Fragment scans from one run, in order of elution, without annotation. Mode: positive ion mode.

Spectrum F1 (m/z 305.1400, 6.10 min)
305.144 10000; 259.135 6272; 245.116 4786; 287.130 4550; 199.113 4367; 171.118 4128; 241.124 3788; 157.102 3653; 217.123 3569; 231.139 3460; 213.128 3379; 119.086 3377; 145.102 3231; 182.119 3206; 227.108 3125; 273.123 3077; 185.097 3043; 185.133 3020; 159.117 3002; 288.126 2952; 287.167 2918; 187.113 2813; 173.097 2770; 93.071 2759; 95.086 2707; 203.108 2700; 105.071 2650; 258.111 2648; 81.071 2643; 133.102 2629; 109.066 2498; 259.170 2452; 213.093 2430; 107.087 2421; 131.086 2412; 189.092 2391

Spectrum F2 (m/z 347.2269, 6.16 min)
347.227 10000; 95.087 1891; 81.071 1881; 119.086 1771; 301.145 1566; 105.071 1411; 69.071 1382; 97.102 1267; 109.102 1249; 93.071 1247; 329.142 1213; 107.087 1202; 83.087 1177; 255.138 1055; 145.104 1037; 55.055 1016; 133.102 975; 189.165 951; 227.107 936; 123.081 917; 283.134 911; 287.132 898; 157.102 876; 241.123 856; 213.129 798; 147.117 770; 67.055 760; 161.097 759; 147.081 746; 171.117 741; 109.066 739; 135.081 727; 199.113 727; 121.065 681; 169.102 668; 83.050 657

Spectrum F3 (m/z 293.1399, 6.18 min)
293.141 10000; 247.134 5791; 219.139 5073; 275.130 4971; 187.113 4661; 229.123 4512; 91.055 4453; 276.126 4370; 119.086 4255; 159.118 4146; 173.097 3958; 233.117 3699; 145.102 3274; 215.108 3232; 205.123 3191; 123.081 3132; 163.076 3022; 133.102 3000; 70.066 2949; 107.086 2896; 81.071 2820; 105.071 2791; 201.129 2666; 135.081 2620; 159.081 2534; 248.131 2512; 201.092 2490; 109.066 2489; 149.097 2448; 161.097 2443; 93.071 2423; 147.081 2356; 175.112 2346; 95.087 2275; 69.071 2260; 83.050 2251

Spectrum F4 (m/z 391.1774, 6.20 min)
373.170 10000; 257.129 7939; 149.024 6869; 345.172 5507; 327.162 5342; 331.158 5024; 271.135 4437; 285.150 4414; 355.157 4268; 313.146 4178; 173.097 4162; 157.101 4087; 374.163 3893; 135.081 3847; 95.051 3767; 145.103 3729; 215.108 3729; 81.071 3721; 109.066 3676; 201.093 3664; 211.113 3641; 299.131 3637; 253.125 3625; 123.082 3609; 161.097 3578; 327.124 3576; 171.118 3466; 107.087 3436; 105.071 3407; 159.118 3389; 119.087 3371; 83.050 3338; 133.102 3303; 143.087 3287; 267.140 3210; 225.129 3155

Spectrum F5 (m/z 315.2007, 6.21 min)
315.203 10000; 109.102 2368; 95.087 2228; 81.071 2080; 69.071 1760; 119.086 1570; 83.087 1511; 143.017 1411; 105.071 1365; 107.087 1292; 189.165 1238; 125.097 1198; 215.168 1191; 93.071 1095; 269.154 1057; 55.056 1053; 111.045 977; 123.118 936; 133.102 903; 97.102 902; 135.081 881; 153.091 845; 109.066 817; 255.140 817; 119.017 813; 83.050 808; 67.055 757; 200.145 750; 97.066 746; 145.102 735; 147.118 735; 121.102 726; 131.017 724; 99.045 701; 90.056 683; 165.092 682

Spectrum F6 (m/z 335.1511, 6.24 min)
335.152 10000; 317.142 5728; 289.145 4861; 114.092 4636; 229.122 4529; 131.119 4121; 271.135 3958; 257.120 3374; 275.130 3279; 267.244 3237; 243.139 3223; 69.071 3130; 285.125 2981; 215.108 2947; 187.113 2891; 145.102 2859; 171.118 2788; 173.097 2742; 84.082 2676; 107.086 2578; 299.130 2534; 183.117 2488; 159.118 2369; 159.081 2366; 109.066 2361; 211.113 2345; 175.112 2340; 83.050 2319; 133.102 2302; 119.086 2256; 201.093 2255; 131.086 2253; 95.050 2252; 93.071 2235; 201.129 2212; 189.092 2197

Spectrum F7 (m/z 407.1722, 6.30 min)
407.172 10000; 389.160 6577; 119.086 6343; 343.156 5986; 283.135 4736; 107.086 4702; 93.071 4644; 361.168 4404; 123.081 4380; 109.066 4246; 311.129 4094; 95.087 4072; 347.152 4026; 301.145 3960; 241.123 3940; 133.066 3926; 205.087 3816; 95.050 3811; 287.130 3811; 83.050 3801; 151.076 3723; 171.118 3582; 229.124 3542; 135.081 3528; 161.097 3474; 371.150 3452; 97.066 3447; 329.140 3447; 227.108 3411; 195.118 3398; 81.071 3386; 183.118 3381; 145.102 3367; 137.097 3357; 315.162 3333; 157.102 3289

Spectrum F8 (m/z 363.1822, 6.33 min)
363.185 10000; 345.173 7337; 119.086 6123; 317.140 5908; 135.081 5277; 299.166 5154; 257.118 5091; 121.102 5027; 257.154 5022; 107.087 4931; 345.137 4919; 299.129 4767; 187.113 4753; 145.102 4728; 271.169 4608; 317.177 4540; 271.137 4476; 303.124 4462; 157.102 4452; 147.118 4388; 239.108 4386; 159.118 4327; 173.097 4317; 211.112 4197; 81.071 4161; 109.066 4148; 95.086 4134; 229.123 4009; 93.071 3984; 285.150 3972; 91.055 3935; 133.102 3908; 105.071 3850; 189.128 3840; 185.133 3815; 161.097 3767

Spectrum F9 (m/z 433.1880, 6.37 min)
433.192 10000; 358.134 8442; 415.180 7837; 107.087 7402; 81.071 6768; 109.066 6265; 119.086 6191; 121.102 5483; 211.113 5474; 322.159 5381; 93.071 5264; 83.050 5015; 95.050 5010; 397.167 4761; 109.102 4707; 387.182 4656; 133.102 4639; 173.097 4617; 161.097 4543; 149.097 4514; 131.086 4495; 135.081 4319; 369.172 4270; 157.102 4255; 341.176 4080; 105.071 4011; 111.045 4009; 355.156 3875; 203.108 3750; 351.161 3730; 253.124 3701; 97.066 3628; 223.113 3616; 121.066 3574; 341.140 3564; 139.076 3538

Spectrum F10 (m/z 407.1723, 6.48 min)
407.169 10000; 94.066 9138; 389.158 6718; 109.066 6341; 119.086 6219; 93.071 5998; 389.281 5906; 157.102 5679; 81.071 5472; 343.156 5370; 159.118 4969; 133.102 4800; 145.101 4739; 329.141 4718; 109.102 4647; 107.086 4627; 83.050 4572; 97.066 4508; 311.130 4243; 361.166 4233; 95.087 4216; 123.081 4185; 269.118 4185; 389.201 4070; 135.081 3999; 255.139 3931; 105.071 3849; 283.134 3819; 147.081 3758; 149.060 3758; 173.097 3754; 91.055 3744; 239.107 3686; 151.077 3615; 301.145 3598; 269.155 3581

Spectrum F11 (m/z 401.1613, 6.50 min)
114.092 10000; 401.157 9111; 109.065 7571; 242.176 6914; 95.087 6454; 107.087 5994; 83.050 5921; 81.071 5816; 123.081 5656; 93.071 5191; 109.102 5146; 119.086 5055; 121.102 5050; 173.097 4945; 204.175 4904; 95.051 4695; 111.082 4658; 105.071 4556; 151.077 4490; 355.156 4382; 163.077 4353; 147.082 4182; 139.077 4150; 135.082 4120; 161.098 4095; 145.103 4050; 125.061 4002; 189.093 3965; 185.098 3865; 149.098 3856; 97.066 3831; 121.066 3801; 171.118 3765; 159.118 3699; 133.102 3658; 355.193 3644

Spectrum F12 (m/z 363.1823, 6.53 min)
345.171 10000; 299.166 8502; 345.135 8446; 107.087 7925; 317.177 7468; 317.140 7068; 95.087 6635; 171.117 6452; 93.071 6273; 157.102 6048; 303.126 6044; 119.086 5967; 299.129 5710; 271.135 5640; 109.066 5524; 69.035 5478; 135.081 5461; 327.161 5450; 285.118 5436; 229.124 5359; 303.161 5334; 145.102 5331; 133.102 5309; 215.108 5295; 285.150 5172; 173.097 5116; 109.102 5081; 105.071 5067; 175.113 5063; 257.155 5039; 201.092 4958; 213.129 4944; 243.139 4912; 159.081 4849; 121.102 4831; 346.169 4747

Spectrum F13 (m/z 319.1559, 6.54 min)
319.157 10000; 273.150 5381; 301.145 4638; 259.135 3619; 213.128 3597; 255.139 3375; 171.118 2747; 199.113 2689; 157.102 2616; 241.123 2605; 185.133 2495; 119.086 2489; 70.066 2380; 159.118 2320; 145.102 2308; 245.153 2292; 185.097 2262; 95.086 2256; 107.087 2245; 173.097 2166; 81.071 2159; 227.143 2159; 227.108 2150; 287.139 2125; 135.081 2119; 161.097 2095; 93.071 2086; 109.066 2062; 83.050 2003; 187.113 2002; 273.115 1956; 143.086 1948; 133.102 1931; 301.111 1919; 121.102 1906; 105.071 1894

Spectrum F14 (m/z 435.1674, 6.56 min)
109.066 10000; 435.163 9646; 123.081 9005; 107.087 8528; 95.087 8391; 93.071 8105; 81.071 7839; 119.086 7757; 105.071 7573; 95.050 7491; 135.081 7205; 211.113 7007; 83.050 6776; 133.102 6745; 371.191 6735; 121.102 6684; 99.045 6466; 97.066 6370; 283.134 6275; 417.147 6261; 145.102 6159; 147.081 6026; 131.087 6019; 157.102 5995; 121.066 5958; 173.096 5886; 163.076 5774; 203.107 5770; 161.097 5757; 151.077 5740; 125.060 5682; 159.081 5576; 269.119 5566; 109.102 5504; 311.162 5504; 255.139 5406

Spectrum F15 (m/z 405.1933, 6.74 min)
387.188 10000; 119.087 8348; 109.066 8106; 107.086 7829; 133.102 7747; 81.071 7603; 341.178 7323; 95.087 7311; 83.050 6882; 359.187 6765; 157.102 6629; 97.066 6610; 93.071 6477; 299.167 6430; 105.071 6380; 241.124 5928; 109.102 5920; 123.081 5814; 359.148 5787; 111.045 5674; 239.108 5553; 199.113 5511; 189.093 5460; 299.131 5398; 285.119 5277; 369.176 5253; 341.140 5249; 67.055 5246; 183.119 5210; 145.102 5183; 69.035 5160; 121.102 5097; 135.081 5082; 285.152 5082; 201.092 5043; 111.082 5031

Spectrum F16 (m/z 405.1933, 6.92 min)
405.199 10000; 387.188 5737; 95.087 4077; 107.087 4072; 109.065 3877; 119.086 3860; 341.177 3591; 135.081 3503; 95.050 3420; 327.160 3372; 133.102 3364; 299.166 3174; 121.102 3108; 157.102 3098; 105.071 3093; 91.055 3088; 359.190 3083; 145.102 2927; 195.118 2915; 359.151 2915; 97.066 2878; 81.071 2800; 109.102 2742; 255.139 2739; 83.050 2737; 345.172 2720; 225.129 2708; 171.118 2651; 151.076 2646; 299.130 2588; 149.097 2568; 79.055 2500; 313.145 2496; 69.035 2469; 143.086 2449; 93.071 2432

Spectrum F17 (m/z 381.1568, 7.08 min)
109.066 10000; 107.086 8833; 119.086 8320; 93.071 8296; 81.071 8247; 135.082 7998; 363.143 7593; 133.102 7549; 123.081 7500; 317.177 7036; 363.187 7031; 95.086 6968; 99.045 6890; 171.117 6777; 303.161 6724; 303.124 6714; 345.170 6704; 95.050 6665; 215.109 6641; 161.097 6362; 145.102 6294; 83.050 6289; 185.098 6230; 121.065 6167; 97.066 6157; 257.155 6050; 157.102 5957; 109.102 5947; 59.050 5781; 173.097 5679; 275.129 5664; 149.097 5591; 317.140 5542; 335.151 5522; 345.140 5493; 121.102 5391

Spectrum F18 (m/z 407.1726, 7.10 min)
407.168 10000; 93.071 8242; 109.066 8232; 389.155 8032; 81.071 7935; 119.086 7646; 107.086 7134; 329.140 6855; 83.050 6421; 97.066 6284; 135.081 6235; 121.066 6123; 241.123 6113; 159.117 6084; 389.199 6060; 283.134 5903; 105.071 5845; 149.096 5820; 255.139 5811; 123.081 5796; 95.087 5688; 95.050 5596; 173.098 5571; 169.101 5547; 145.102 5479; 187.113 5444; 133.102 5439; 343.187 5435; 69.035 5361; 343.155 5137; 371.187 5127; 137.097 5107; 143.118 5049; 311.129 5044; 151.076 5029; 269.155 5005

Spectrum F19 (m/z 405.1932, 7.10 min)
387.185 10000; 341.177 9726; 119.086 8676; 107.086 8613; 369.170 8229; 109.066 8205; 93.071 7841; 359.188 7461; 81.071 7437; 97.066 7437; 123.081 7414; 109.102 7249; 83.050 7222; 95.087 7159; 95.050 7147; 121.102 6763; 133.102 6732; 159.118 6689; 171.117 6489; 161.097 6481; 135.081 6446; 327.160 6434; 99.045 6254; 137.060 6058; 105.071 5948; 157.102 5944; 69.071 5882; 187.113 5815; 159.081 5776; 225.129 5752; 183.118 5713; 177.092 5584; 199.113 5556; 313.145 5521; 147.081 5353; 253.125 5247

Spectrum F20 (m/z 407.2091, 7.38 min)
107.086 10000; 109.066 9937; 133.102 9535; 119.086 9197; 93.071 9169; 121.102 9085; 81.071 9042; 135.081 8796; 95.086 8669; 389.205 7563; 389.155 7401; 123.081 7387; 95.050 7289; 109.102 7246; 83.050 7148; 105.071 6799; 97.066 6687; 145.102 6493; 173.097 6278; 329.139 5933; 215.108 5870; 177.091 5683; 159.118 5567; 121.066 5549; 157.101 5535; 255.140 5454; 161.097 5447; 159.081 5380; 131.086 5335; 147.081 5299; 67.055 5289; 269.154 5250; 79.055 5218; 165.092 5218; 287.129 5197; 361.164 5194

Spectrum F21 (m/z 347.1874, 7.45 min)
347.190 10000; 329.177 7334; 301.182 5000; 329.141 4473; 283.171 4326; 119.086 4163; 287.167 3923; 241.123 3789; 107.086 3701; 269.155 3589; 133.102 3533; 95.086 3494; 123.081 3350; 109.102 3330; 157.102 3330; 121.102 3271; 159.118 3271; 93.071 3218; 81.071 3054; 161.097 3049; 301.147 3047; 227.109 3040; 301.116 3005; 109.066 2991; 287.131 2988; 199.113 2917; 311.166 2856; 105.071 2803; 121.066 2798; 255.139 2756; 167.071 2737; 227.144 2681; 135.081 2664; 131.086 2646; 213.128 2639; 171.118 2634

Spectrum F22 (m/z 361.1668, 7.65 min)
361.170 10000; 95.087 5107; 343.156 4900; 107.086 4280; 158.119 4121; 301.151 4092; 81.071 3979; 315.162 3669; 123.081 3633; 109.102 3359; 121.102 3328; 93.071 3240; 297.151 3169; 140.108 3054; 119.086 2913; 329.147 2852; 133.102 2817; 172.134 2803; 255.140 2788; 145.102 2783; 120.058 2668; 97.066 2661; 69.071 2622; 171.118 2559; 83.050 2554; 190.144 2466; 105.071 2354; 283.135 2351; 67.055 2345; 95.050 2332; 157.102 2325; 109.066 2242; 213.128 2217; 343.193 2213; 342.264 2179; 241.122 2163

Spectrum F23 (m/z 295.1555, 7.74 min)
295.156 10000; 95.087 8645; 123.081 7434; 277.145 7263; 109.066 7192; 133.102 7116; 189.128 7097; 109.102 6964; 107.087 6870; 217.123 6847; 119.086 6677; 121.102 6677; 81.071 6552; 235.132 6230; 161.097 5685; 105.071 5458; 189.092 5235; 231.139 5185; 93.071 5087; 203.107 5038; 249.149 4989; 97.066 4796; 175.113 4637; 69.071 4595; 84.082 4584; 157.102 4372; 83.050 4349; 147.081 4311; 125.060 4224; 125.097 4205; 149.097 4201; 145.102 4194; 171.118 4164; 177.092 4148; 67.055 4080; 165.092 4042

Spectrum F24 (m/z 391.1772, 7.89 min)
391.172 10000; 149.024 8447; 373.164 6328; 95.086 5137; 81.071 5127; 107.087 4958; 123.081 4941; 373.206 4250; 313.144 3926; 121.102 3872; 109.102 3809; 109.066 3789; 135.081 3752; 267.139 3708; 97.066 3625; 95.050 3621; 345.171 3596; 137.061 3540; 171.117 3530; 99.045 3481; 177.092 3438; 327.160 3401; 93.071 3357; 147.081 3357; 133.102 3354; 159.118 3337; 121.066 3269; 253.124 3252; 119.087 3223; 105.071 3159; 285.150 3145; 331.155 3101; 145.102 3037; 83.050 2886; 163.076 2881; 161.097 2839

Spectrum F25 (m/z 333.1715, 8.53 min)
333.172 10000; 315.162 5181; 287.167 4258; 273.151 3494; 107.086 3462; 70.066 3115; 315.198 2971; 123.081 2937; 270.280 2881; 269.156 2778; 159.118 2754; 227.144 2744; 255.139 2708; 81.071 2695; 95.086 2646; 119.086 2546; 109.102 2515; 93.071 2480; 213.129 2479; 121.102 2460; 145.102 2430; 171.118 2371; 133.102 2354; 149.097 2321; 157.103 2311; 88.077 2306; 105.071 2288; 199.113 2207; 135.081 2151; 83.050 2115; 109.066 2114; 241.124 2051; 245.155 2010; 173.097 1956; 121.066 1879; 173.133 1858

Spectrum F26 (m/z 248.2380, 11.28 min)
248.238 10000; 121.102 735; 109.102 712; 95.086 688; 133.102 612; 107.086 601; 213.164 554; 231.174 534; 222.186 531; 231.139 494; 81.071 468; 119.086 463; 147.117 457; 189.128 443; 123.081 436; 93.071 433; 69.071 428; 203.180 417; 189.164 367; 135.117 327; 161.133 324; 123.117 321; 173.133 305; 95.050 287; 175.112 280; 171.118 279; 145.102 274; 175.149 269; 105.071 266; 83.086 257; 109.065 255; 137.097 253; 165.128 252; 163.148 246; 67.055 232; 161.096 223

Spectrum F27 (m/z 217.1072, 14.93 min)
155.070 10000; 173.081 7397; 217.106 7271; 111.044 5024; 129.055 3386; 83.050 2028; 151.937 1921; 101.060 1598; 89.060 1339; 153.937 1146; 55.055 1030; 156.074 694; 199.096 674; 127.075 627; 174.083 423; 89.024 414; 85.065 363; 152.939 356; 176.971 342; 133.927 326; 171.947 322; 152.964 277; 87.045 275; 169.949 263; 83.086 254; 112.048 224; 128.951 219; 149.012 215; 194.982 214; 146.961 214

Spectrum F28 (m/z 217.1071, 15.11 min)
155.070 10000; 173.081 7700; 217.107 6963; 111.044 4517; 129.055 3428; 83.050 1899; 101.060 1581; 89.060 1304; 55.055 984; 199.096 768; 151.938 651; 127.075 649; 156.074 612; 174.084 430; 149.012 401; 89.024 388; 153.937 347; 87.045 314; 85.066 300; 194.943 294; 83.086 293; 113.060 290; 147.065 267; 146.961 251; 176.972 224; 167.023 217; 112.048 205

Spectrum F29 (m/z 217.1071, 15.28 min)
155.070 10000; 173.081 7070; 217.107 6934; 111.044 4307; 129.055 3440; 83.050 1793; 101.060 1521; 89.060 1255; 55.055 1027; 199.096 661; 127.076 610; 156.074 594; 174.084 536; 194.944 380; 85.065 378; 87.045 370; 89.024 338; 149.012 311; 151.937 291; 113.060 271; 83.086 237; 147.066 231; 177.007 200

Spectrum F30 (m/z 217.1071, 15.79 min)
155.070 10000; 173.081 7812; 217.107 7368; 111.044 4622; 129.055 3359; 83.050 1991; 101.060 1646; 89.060 1278; 55.055 966; 156.074 640; 127.075 638; 199.096 587; 194.943 536; 174.084 469; 85.066 379; 89.024 373; 87.045 351; 147.065 290; 83.086 263; 112.048 247; 149.012 218; 113.060 215

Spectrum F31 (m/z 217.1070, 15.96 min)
155.070 10000; 173.081 7769; 217.107 7456; 111.044 4717; 129.055 3628; 83.050 1843; 101.060 1674; 89.060 1245; 55.055 966; 199.096 729; 156.074 668; 127.075 584; 194.944 499; 174.084 432; 85.065 386; 87.045 355; 89.024 353; 83.086 297; 147.065 240; 112.048 223

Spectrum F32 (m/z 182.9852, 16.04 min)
113.964 10000; 131.974 9482; 159.969 4097; 90.948 2041; 141.959 1586; 72.938 1470; 108.959 1274; 123.081 597; 56.943 517; 148.977 356; 132.976 294; 95.086 264; 155.975 259; 136.953 239; 137.096 226; 125.961 223; 114.965 210

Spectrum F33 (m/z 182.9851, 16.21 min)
113.964 10000; 131.974 9141; 159.969 3955; 90.948 2129; 141.958 1567; 72.938 1472; 108.959 1189; 123.081 562; 56.943 535; 155.974 320; 148.977 311; 95.086 279; 132.976 236; 137.096 229; 177.956 211

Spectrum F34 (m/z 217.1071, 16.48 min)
155.070 10000; 173.081 7876; 217.107 7065; 111.044 4998; 129.055 3384; 83.050 1864; 101.060 1731; 89.060 1180; 55.055 1032; 156.074 679; 199.096 662; 127.076 579; 194.943 542; 174.084 477; 85.065 401; 87.045 316; 113.060 288; 147.065 282; 89.024 259; 83.086 210

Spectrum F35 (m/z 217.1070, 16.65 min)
155.070 10000; 173.081 7949; 217.107 7080; 111.044 4646; 129.055 3164; 83.050 1730; 101.060 1555; 89.060 1185; 55.055 1011; 156.074 683; 199.096 676; 174.084 582; 127.076 565; 194.943 511; 85.065 388; 87.045 360; 89.024 329; 83.086 272; 113.060 248; 147.065 244; 112.048 243

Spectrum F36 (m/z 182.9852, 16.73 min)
113.964 10000; 131.974 9019; 159.969 3845; 90.948 2067; 72.938 1536; 141.959 1506; 108.959 1108; 56.943 586; 123.081 573; 95.086 381; 148.977 294; 155.974 245; 137.096 222; 114.965 222; 165.091 217; 136.953 217

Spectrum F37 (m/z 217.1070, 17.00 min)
155.070 10000; 173.081 7852; 217.107 7427; 111.044 4421; 129.055 3171; 83.050 2010; 101.060 1577; 89.060 1028; 55.055 949; 199.096 823; 156.074 793; 174.084 659; 194.943 585; 127.075 511; 85.065 437; 89.024 310; 113.060 287; 87.045 277; 147.065 240; 112.047 223

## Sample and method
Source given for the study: environmental samples
Sample: method: laboratory 12; material: algae extract 45% in marine DOM; extract: PPL solid-phase extraction
Dataset: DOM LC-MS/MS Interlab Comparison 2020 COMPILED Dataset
